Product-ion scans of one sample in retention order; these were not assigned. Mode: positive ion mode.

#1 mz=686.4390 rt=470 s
684.6149 100
136.9843 71
408.3003 56
120.9847 45
667.5754 44
407.2902 42
175.0428 41
152.9780 37
391.2941 33
389.2838 32
137.9861 31
415.2957 31
137.0390 30
235.1606 29
398.3335 29
561.4805 29
684.5462 29
118.9716 28
167.0047 27
597.4013 24
670.5402 24
179.0477 24

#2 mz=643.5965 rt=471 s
120.9871 100
111.0967 33
152.9903 30
196.9974 28
366.1925 26
641.5644 25
151.1221 23
184.0506 23
295.0988 22
602.4807 22
154.9737 21
288.0876 21
178.9833 21
640.2676 20
216.1855 19
238.9885 19
601.4849 19
625.5740 19
640.6115 19
309.1587 19
317.2335 19
391.2963 19

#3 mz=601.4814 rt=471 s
601.4855 100
178.9796 43
194.9748 32
179.9832 26
164.9634 20
196.9929 20
195.9811 10
165.9631 9
180.9590 8
212.9877 8
228.9845 8
166.9621 7
599.3127 7
543.2365 7
413.9449 7
196.9539 7
180.9794 6
436.2653 6
267.0840 6
263.0836 6
309.2347 6
435.2725 6

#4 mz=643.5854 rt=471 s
643.5931 100
120.9875 76
152.9821 34
196.9921 30
391.3026 22
136.9854 19
178.9826 19
602.4831 19
641.5577 18
365.1905 15
448.2921 14
471.1989 14
138.9834 14
214.9704 14
352.8415 14
356.1658 14
641.4918 14
165.0372 14
242.9915 14
632.9239 13
152.0023 13
408.3047 13

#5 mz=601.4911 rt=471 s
601.4842 100
178.9794 62
196.9928 49
164.9626 46
179.9798 23
212.9859 20
194.9742 19
210.9772 16
182.9713 14
249.0646 14
198.9741 13
281.0906 13
239.0749 13
166.9656 12
180.9548 12
417.2509 12
529.2607 11
180.9805 10
196.9565 9
115.0489 8
195.9753 8
213.9894 8

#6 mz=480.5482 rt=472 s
480.5453 100
205.0608 5
209.0640 4
123.0544 4
120.0090 3
210.0972 3
237.0946 3
271.1014 3
478.3839 3
391.1903 3
478.8044 3
311.1512 3
204.0934 3
222.1298 3
464.4600 3
164.0965 2
477.3050 2
253.1238 2
307.1362 2
445.4666 2
169.1030 2
421.1780 2

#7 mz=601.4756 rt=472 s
178.9812 100
196.9908 32
180.9626 29
228.9901 27
599.3514 23
194.9795 23
210.9707 17
212.9906 17
214.9708 15
488.4231 14
289.2805 14
598.3394 13
599.4415 13
212.9717 12
165.9647 12
179.9776 11
208.0858 11
195.9807 11
259.0428 11
573.9296 11
199.9843 10
135.0141 10

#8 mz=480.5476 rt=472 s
480.5461 100
97.0732 5
387.3676 4
123.0563 3
225.0545 3
271.1102 3
193.0352 3
123.0176 3
197.0154 3
443.3227 3
256.1054 2
293.1289 2
338.3032 2
101.0308 2
114.9354 2
228.0642 2
441.8883 2
179.0943 2
367.8532 2
162.9654 2
316.1876 2
80.9165 2

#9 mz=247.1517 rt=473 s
124.0608 100
125.0645 17
148.0640 10
185.1141 5
206.1276 4
189.0939 4
211.0491 3
223.9462 3
231.1608 3
123.0518 3
124.1218 2
213.1257 2

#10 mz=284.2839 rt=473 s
284.2820 100
80.9144 9
95.0530 8
184.9079 8
139.0544 8
170.0360 8
225.1420 7
188.8722 7
155.0452 6
239.1882 6
141.0292 6
260.8947 6
99.0499 5
123.0128 5
265.2377 5
181.1426 5
211.0802 5
231.8674 5
151.1318 4
209.1028 4
268.9637 4
249.0209 4

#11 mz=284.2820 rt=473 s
284.2809 100
172.1577 10
186.2040 9
140.0429 9
80.9992 9
133.0777 8
154.0290 8
85.0697 8
150.9664 7
237.1427 7
83.0543 7
110.9719 7
181.0639 7
237.1118 7
228.8731 7
123.0587 6
214.8795 6
265.2449 6
266.0935 6
262.8764 6
224.1416 5
225.9364 5

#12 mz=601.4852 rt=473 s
601.4863 100
178.9807 53
196.9897 30
164.9641 26
180.9609 25
194.9761 24
198.9768 11
212.9898 10
599.3367 9
179.9836 8
211.9721 7
177.1031 7
441.0194 6
599.2665 6
214.9721 6
125.0020 5
249.0565 5
599.4031 5
125.0413 5
217.1049 5
361.2474 5
474.3533 5

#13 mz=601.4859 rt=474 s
601.4859 100
178.9811 44
194.9787 43
164.9642 35
196.9938 26
228.9883 25
210.9698 16
313.1217 14
180.9599 12
195.9770 12
281.0896 12
179.9841 10
179.0519 10
138.0751 9
498.7927 9
599.4803 9
166.9644 9
326.8939 8
413.1691 7
202.9808 7
125.0627 7
138.0342 7

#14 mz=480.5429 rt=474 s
480.5462 100
256.2847 12
367.2905 5
400.9253 5
381.3088 4
437.2994 4
394.1381 4
105.0431 4
310.1215 4
373.7898 4
440.8397 4
152.1288 4
478.7453 4
139.0518 3
147.0945 3
251.1111 3
277.0844 3
348.1819 3
227.0652 3
252.0736 3
205.0664 3
97.0697 3

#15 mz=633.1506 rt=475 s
633.1461 100
123.0556 13
631.4865 13
168.0821 9
143.0022 9
601.4863 9
630.3900 8
631.3333 8
280.9209 8
615.5071 8
629.4414 8
457.0067 8
631.4338 7
92.0280 7
453.2151 7
517.7866 7
593.3992 7
283.0215 7
343.1605 7
425.2866 7
485.4101 7
598.4119 7

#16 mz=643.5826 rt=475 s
120.9873 100
643.5848 64
391.3001 51
136.9844 44
152.9804 38
641.4653 16
604.9762 15
407.3027 14
383.1918 13
434.2344 13
365.2210 12
421.8445 12
280.1128 11
335.0641 11
593.3166 11
641.6005 11
281.0865 11
170.9933 11
189.0780 11
217.0149 11
267.1078 11
320.1769 10

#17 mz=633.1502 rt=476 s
633.1467 100
631.4767 8
631.3354 8
373.0847 8
353.1422 5
123.0542 5
125.0722 5
343.0305 5
631.4157 5
290.9958 5
223.0847 5
242.8336 5
631.5464 5
313.1871 4
137.0309 4
337.1887 4
614.5809 4
630.1454 4
181.0633 4
421.2392 4
164.9638 3
615.5283 3

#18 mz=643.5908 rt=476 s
643.5882 100
120.9869 17
136.9839 17
391.3034 14
625.5891 11
601.4842 10
152.9757 9
641.4714 9
181.0591 8
602.4905 8
118.9708 8
178.9805 8
640.3406 8
279.2945 7
596.0621 7
207.1627 7
588.1502 7
291.0063 6
239.1904 6
122.9869 6
641.2673 6
385.1978 6

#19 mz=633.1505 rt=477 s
633.1509 100
373.0907 5
268.9838 3
223.0420 3
282.0348 2
281.0382 2
375.0961 2
631.4929 2
208.0173 2
357.0614 2
371.1021 2
110.0717 2
269.0830 2
278.9660 2
372.0958 2
159.0895 2
207.0157 2
615.4701 2
226.0608 1
573.5334 1
443.9029 1
509.2698 1

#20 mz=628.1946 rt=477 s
371.0932 100
355.0596 82
223.0464 45
266.9886 34
356.0638 22
284.9918 21
120.9876 20
207.0127 20
136.9843 19
373.0889 17
372.0967 17
281.0409 15
286.0009 15
224.0448 14
225.0251 12
300.0494 11
265.0078 11
170.9915 10
342.0097 10
359.0106 9
343.0049 9
208.9926 9

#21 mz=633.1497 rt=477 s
633.1500 100
373.0899 5
372.0971 3
223.0466 2
631.4856 2
286.9941 2
268.9828 2
207.0204 1
371.1028 1
357.0566 1
282.0385 1
181.0656 1
225.0455 1
299.0515 1
446.1095 1
401.3371 1
631.2809 1
447.1082 1
227.0313 1
266.9851 1
301.0504 1
287.9934 1

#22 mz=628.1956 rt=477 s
355.0613 100
371.0908 91
223.0482 76
372.0935 61
207.0135 53
299.0495 44
266.9858 37
356.0693 28
373.0919 27
284.9950 26
225.0249 23
224.0472 22
281.0385 20
446.1144 16
149.0235 15
359.0103 15
625.0399 15
208.0150 14
625.3369 13
122.9842 13
120.9892 13
286.0014 12

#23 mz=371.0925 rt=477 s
355.0601 100
284.9951 72
369.1761 44
356.0613 31
299.0468 31
286.9966 26
266.9854 23
268.9692 17
312.1042 16
188.0861 13
308.8085 13
369.4193 13
371.0956 13
149.0178 13
207.0803 13
281.0444 11
209.0611 11
355.8333 10
366.7590 10
125.0373 10
216.1287 10
356.0227 10

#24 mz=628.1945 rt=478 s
371.0948 100
223.0469 47
372.0962 46
355.0659 42
373.0911 33
281.0373 25
225.0263 19
297.0694 17
136.9839 16
224.0517 16
284.9973 15
357.0520 15
266.9874 14
299.0478 13
120.9847 13
207.0136 12
445.1209 12
149.0205 12
360.0191 11
300.0516 10
356.0602 10
446.1107 8

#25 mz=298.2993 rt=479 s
298.2990 100
181.1407 3
123.0552 3
158.9485 3
109.0342 2
80.9195 2
169.1008 2
179.0140 2
113.0719 2
178.1471 2
196.0804 2
205.0296 2
97.0365 2
135.0929 2
165.0647 2
167.9981 2
170.0981 2
206.1791 2
151.1252 2
223.1137 2
294.8835 2
103.0086 2

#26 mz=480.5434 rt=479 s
480.5464 100
284.3176 4
109.0765 3
256.2816 3
139.0547 3
80.9165 3
82.9802 3
143.0838 3
115.0546 3
185.1305 2
395.2007 2
287.1286 2
313.1031 2
100.0414 2
121.0401 2
181.1375 2
257.2540 2
128.0123 2
187.0081 2
211.1294 2
478.3485 2
293.1271 2

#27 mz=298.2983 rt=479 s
298.2997 100
256.2845 4
99.0510 4
75.0315 4
237.0935 3
245.1857 2
161.1139 2
123.0582 2
156.0163 2
125.1044 2
228.0540 1
184.1857 1
296.2293 1
257.1349 1
257.2381 1
185.1306 1
160.9939 1

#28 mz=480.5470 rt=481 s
480.5475 100
237.0949 4
137.0340 4
256.2874 3
185.1322 3
233.1385 3
406.3691 2
201.0670 2
139.0483 2
193.0650 2
420.9987 2
335.2054 2
208.8787 2
417.2904 2
405.2143 2
317.1878 2
164.0486 2
229.2512 2
227.1222 2
478.2296 2
257.2832 2
275.0770 2

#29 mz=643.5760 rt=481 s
152.9826 100
120.9874 74
136.9841 73
641.3070 53
170.9912 44
641.3424 41
601.4882 37
391.2935 36
610.0359 31
232.1117 29
641.3873 29
479.3755 28
281.0661 27
640.4850 26
401.1631 24
181.0394 23
178.9807 22
225.0930 22
313.0693 22
641.4816 22
155.0473 21
471.2006 21

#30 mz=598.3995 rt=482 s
178.9817 100
194.9774 75
164.9647 57
598.3925 43
196.9918 35
596.3174 26
179.9788 20
212.9867 20
214.9678 18
353.1911 15
196.9606 15
363.3073 14
281.0890 13
121.0378 13
180.9574 13
211.0819 12
228.9870 11
369.1230 11
595.9201 11
295.1089 10
81.0381 9
198.9885 9

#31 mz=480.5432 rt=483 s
480.5461 100
185.9543 2
181.0609 2
233.0904 2
123.0171 2
141.0809 2
478.2700 2
264.2295 1
228.2495 1
475.6548 1
267.1216 1
278.1348 1
314.1055 1
355.2096 1
404.1783 1
194.0696 1
249.0959 1
458.1254 1
211.0851 1
82.9796 1
197.0671 1
433.2644 1

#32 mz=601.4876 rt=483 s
601.4893 100
178.9831 52
164.9651 31
194.9763 23
180.9625 19
179.9790 18
210.9713 18
598.9021 15
214.9686 15
129.0336 10
196.9965 8
197.9592 8
249.0658 8
599.3909 7
209.0594 7
228.9899 6
598.4004 6
598.3713 6
598.5623 6
181.0672 6
599.4677 6
166.9621 5

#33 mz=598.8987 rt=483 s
194.9764 100
178.9799 93
196.9926 56
164.9636 55
180.9600 43
198.9707 26
212.9862 26
598.9030 25
210.9740 25
179.9822 21
195.9804 19
197.9886 18
281.0925 18
507.4226 15
166.9676 12
165.9961 12
301.0883 11
435.2708 11
596.8250 11
159.9920 11
539.7299 10
162.9493 10

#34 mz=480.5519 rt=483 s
480.5457 100
80.9172 2
257.2870 2
151.0193 2
478.5379 2
285.3295 2
297.0834 1
477.2624 1
231.0504 1
478.6971 1
181.0622 1
213.0941 1
296.1384 1
228.2514 1
328.0040 1
167.0349 1
249.0605 1
407.1885 1
186.9804 1
415.3746 1
444.3120 1
141.1028 1

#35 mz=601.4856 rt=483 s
601.4868 100
178.9810 56
194.9750 21
196.9889 18
164.9625 11
213.9895 8
212.9862 8
228.9868 8
599.4619 8
180.9753 7
179.9791 7
249.0614 7
599.3900 7
182.9784 6
251.1067 6
162.9528 6
215.9715 6
257.1483 5
285.1147 5
543.3684 5
241.8636 5
598.8992 5

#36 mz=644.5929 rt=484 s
644.5910 100
120.9893 76
391.3011 69
136.9835 58
152.9816 30
393.2977 29
625.5928 26
255.0962 24
642.4695 23
373.2917 22
293.1622 21
118.9724 19
193.0602 19
275.0898 18
263.0759 17
311.1264 17
586.5923 17
392.2990 16
641.5046 16
178.9822 15
137.0722 15
194.9717 15

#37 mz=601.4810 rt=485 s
601.4863 100
178.9813 72
194.9769 40
210.9741 18
212.9918 17
164.9641 16
263.0825 15
180.9745 11
196.9930 11
179.9790 9
165.9629 8
180.9569 8
176.9617 8
599.3164 8
198.9704 7
281.0941 7
331.1262 7
228.9872 5
230.9897 5
533.3586 5
553.3623 5
133.9942 5

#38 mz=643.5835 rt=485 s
643.5895 100
120.9887 50
136.9841 45
391.2963 30
152.9842 28
170.9949 14
194.9799 13
641.3314 13
392.3063 13
625.5828 10
601.4835 9
178.9794 9
158.9982 8
641.4545 8
408.2881 8
323.1375 8
122.9870 8
263.0847 7
357.2949 7
121.9863 7
115.0434 7
213.9899 7

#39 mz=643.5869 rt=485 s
120.9874 100
643.5827 85
136.9835 33
391.3002 20
641.4675 19
602.4881 19
283.2497 14
122.9835 13
178.9792 13
189.1015 13
641.5921 13
152.9778 12
118.9742 12
145.0403 12
365.1953 12
601.4819 12
170.9954 10
253.0865 10
625.5813 10
640.5925 9
194.9786 9
307.2233 9

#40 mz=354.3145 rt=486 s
331.2901 100
313.2762 25
113.0498 22
101.0148 21
76.9737 18
299.1563 12
332.2925 12
99.0319 11
216.0616 11
296.1083 11
135.9966 11
267.8797 11
223.0697 10
109.0723 10
133.0723 10
83.0541 10
233.1265 10
191.1445 9
117.0425 9
155.1524 9
145.0799 9
295.2695 9

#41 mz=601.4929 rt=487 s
601.4860 100
178.9802 69
164.9632 29
194.9747 22
210.9738 15
196.9933 14
212.9900 14
180.9574 9
228.9824 9
281.0910 8
179.9821 7
213.9926 6
327.1780 6
182.9669 6
180.9807 6
166.9686 5
267.0748 5
277.1151 5
599.4787 5
297.0887 5
198.9853 5
599.3337 5

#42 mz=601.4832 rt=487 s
601.4865 100
178.9798 40
194.9779 23
164.9645 21
196.9926 12
195.9780 8
179.9850 7
196.9579 7
180.9607 6
212.9906 6
281.0939 6
599.2859 6
228.9863 6
265.0534 5
198.9700 5
263.0833 4
137.1097 4
179.1565 3
210.9697 3
176.9622 3
245.0040 3
501.4065 3

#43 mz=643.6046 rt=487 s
120.9877 100
136.9837 54
601.4801 49
178.9812 38
118.9730 29
641.4783 27
391.2930 23
171.9940 21
209.9763 19
254.9858 19
197.9924 19
641.5811 19
407.3028 17
157.0607 16
640.4909 16
641.3252 16
122.9810 15
187.1321 15
237.2091 15
239.0690 15
301.0505 15
528.6843 15

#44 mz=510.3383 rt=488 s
508.5800 100
510.3401 9
198.1651 5
507.3642 5
508.2849 5
132.9628 5
116.0451 4
192.9847 4
465.8235 4
471.3170 4
397.1793 4
284.9940 4
283.2545 4
127.9363 4
394.8235 4
449.7811 4
90.9471 4
139.0869 4
466.8618 4
300.7979 3
193.0697 3
299.0043 3

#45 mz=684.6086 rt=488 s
407.2972 100
667.5873 48
136.9829 46
389.2835 40
408.2967 31
391.2976 30
409.2903 30
668.5898 27
681.5844 27
178.9794 25
138.9804 24
152.9836 23
373.2971 21
120.9880 19
83.0543 19
341.1463 18
643.6089 18
415.3081 17
123.0546 16
650.5703 16
269.1277 15
329.0742 15

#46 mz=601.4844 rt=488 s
601.4872 100
178.9810 65
194.9782 40
164.9628 23
196.9922 20
180.9602 15
210.9748 14
198.9774 10
213.9862 8
123.0171 7
165.9613 7
196.9570 7
249.0707 7
347.1763 7
83.0326 6
582.5266 6
195.9805 5
231.0069 5
597.7318 5
197.9957 5
299.0958 5
215.9847 5

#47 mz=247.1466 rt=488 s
124.0605 100
148.0632 19
125.0660 8
124.0400 7
165.0929 6
126.0168 4
126.0670 4
206.1252 4
100.0514 3
189.0961 3
185.0811 3
125.0248 3
203.8982 3
107.0336 2
149.0686 2
172.9950 2
228.0784 2
207.1194 2

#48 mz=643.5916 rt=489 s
643.5873 100
120.9866 50
136.9834 44
641.4812 28
178.9830 19
602.4822 17
392.3021 16
601.4874 15
641.3096 14
283.0926 13
118.9724 13
627.4934 13
122.9839 11
152.9778 11
137.9891 11
373.2879 11
154.9751 11
263.0844 10
286.0207 10
640.5546 10
153.9802 10
625.5657 10

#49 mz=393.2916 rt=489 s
393.2922 100
148.9992 82
391.3122 31
113.1058 25
167.0129 24
199.0956 18
108.9975 16
252.1154 16
139.0112 14
177.0693 14
218.9841 14
149.9731 14
261.2078 14
264.9692 13
390.2657 13
90.0303 13
181.0717 13
377.1490 13
211.0244 13
238.0911 13
336.8446 13
134.9669 12

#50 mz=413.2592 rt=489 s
413.2573 100
411.1943 21
411.6943 10
301.1331 9
233.1394 8
183.0440 8
163.0867 7
237.1430 7
135.0185 7
138.0418 7
367.2674 7
124.0962 6
188.0465 6
253.1034 6
337.1978 6
357.0845 6
357.1562 6
386.2763 6
90.9705 6
149.0345 6
173.0940 6
285.9461 6

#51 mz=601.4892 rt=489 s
601.4898 100
178.9801 81
194.9776 30
164.9642 20
180.9618 19
195.9768 14
196.9949 12
179.9831 11
212.9880 9
196.9562 8
281.0949 7
182.9637 7
178.9440 6
181.9578 6
210.9740 6
197.9756 6
598.3519 6
599.5285 6
237.1320 5
435.2956 5
211.9723 4
234.8049 4

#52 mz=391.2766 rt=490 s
149.0003 100
167.0118 20
150.0048 12
367.2551 7
123.0558 7
304.9560 6
170.9937 5
137.9889 5
366.7334 5
191.0122 4
279.2032 4
375.3711 4
147.0936 4
163.0172 4
179.0797 4
389.1284 4
272.7144 4
282.0418 4
168.0117 4
228.9241 4
367.7541 4
370.7819 4

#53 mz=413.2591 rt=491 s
413.2593 100
301.1274 17
367.2572 8
189.0008 7
411.2031 5
368.7607 5
351.1680 5
409.6877 5
411.2766 5
90.9471 5
179.0865 5
396.4193 5
368.0429 4
209.1195 4
295.1026 4
176.9946 4
393.2787 4
380.2829 4
275.2233 4
168.1604 4
195.0782 4
137.0688 4

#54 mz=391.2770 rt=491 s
149.0021 100
167.0150 14
223.0478 8
132.9622 8
389.2087 8
389.2566 7
272.0401 6
335.1916 6
157.0592 6
193.0604 6
381.2695 5
149.9297 5
153.0284 5
160.0161 5
168.8515 5
297.0418 5
374.2678 5
226.0968 4
369.2645 4
123.0486 4
184.8681 4
389.3193 4

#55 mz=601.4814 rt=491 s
601.4827 100
178.9809 61
164.9637 21
194.9783 19
179.9805 14
212.9900 13
196.9585 13
180.9615 12
228.9851 11
180.9811 10
182.9768 9
210.9786 8
196.9957 7
281.0988 7
165.9619 7
263.0804 7
231.0069 6
267.0721 5
195.9781 5
599.2706 5
220.0144 4
198.9693 4

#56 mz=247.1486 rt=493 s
124.0608 100
148.0631 16
247.1501 14
125.0639 11
206.1275 7
80.9138 4
165.0897 4
207.0912 2
108.0377 2
138.0371 2
172.9596 2
179.0355 2
231.0861 2
140.0522 2
189.0371 2
204.0671 2

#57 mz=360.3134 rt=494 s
360.3134 100
271.1882 13
111.0532 8
141.0846 8
123.0545 7
180.8711 7
249.0067 7
247.0813 7
321.0169 7
100.0531 6
285.1803 6
195.9789 6
112.0191 5
251.0317 5
295.0772 5
336.0719 5
135.0914 5
180.8497 5
149.1135 5
189.9491 5
137.0350 4
143.0664 4

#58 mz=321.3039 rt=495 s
321.3044 100
303.2905 18
95.0566 11
256.0477 7
90.9494 7
303.1349 7
83.0575 7
149.1122 7
137.1081 6
279.7138 6
185.9571 6
97.0707 6
262.1741 6
153.0312 5
107.0544 5
247.2276 5
261.0961 5
169.8465 5
287.0716 5
219.0712 5
221.2099 5
263.1109 5

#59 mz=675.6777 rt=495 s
338.3323 100
339.3359 39
303.2926 18
321.3040 17
83.0526 9
149.1075 7
340.3404 7
111.0890 5
111.0538 4
121.0757 4
322.3025 4
672.6023 4
97.0708 4
673.3583 4
123.0887 4
184.8653 4
673.4922 4
282.2634 3
125.1060 3
177.0705 3
533.0656 3
673.5416 3

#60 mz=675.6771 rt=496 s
338.3322 100
339.3351 30
321.3023 13
673.5347 5
673.3928 4
135.0909 4
340.3344 4
673.3498 3
303.2911 3
95.0580 3
149.1078 3
128.0816 3
226.2014 3
181.1441 3
322.3112 2
335.1494 2
163.1252 2
237.8602 2
672.9943 2
183.1185 2
337.0983 2
339.1266 2

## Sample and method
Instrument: maXis
Run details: run type: blank
Dataset: 20200205 FecalKit LCMS Evaluation
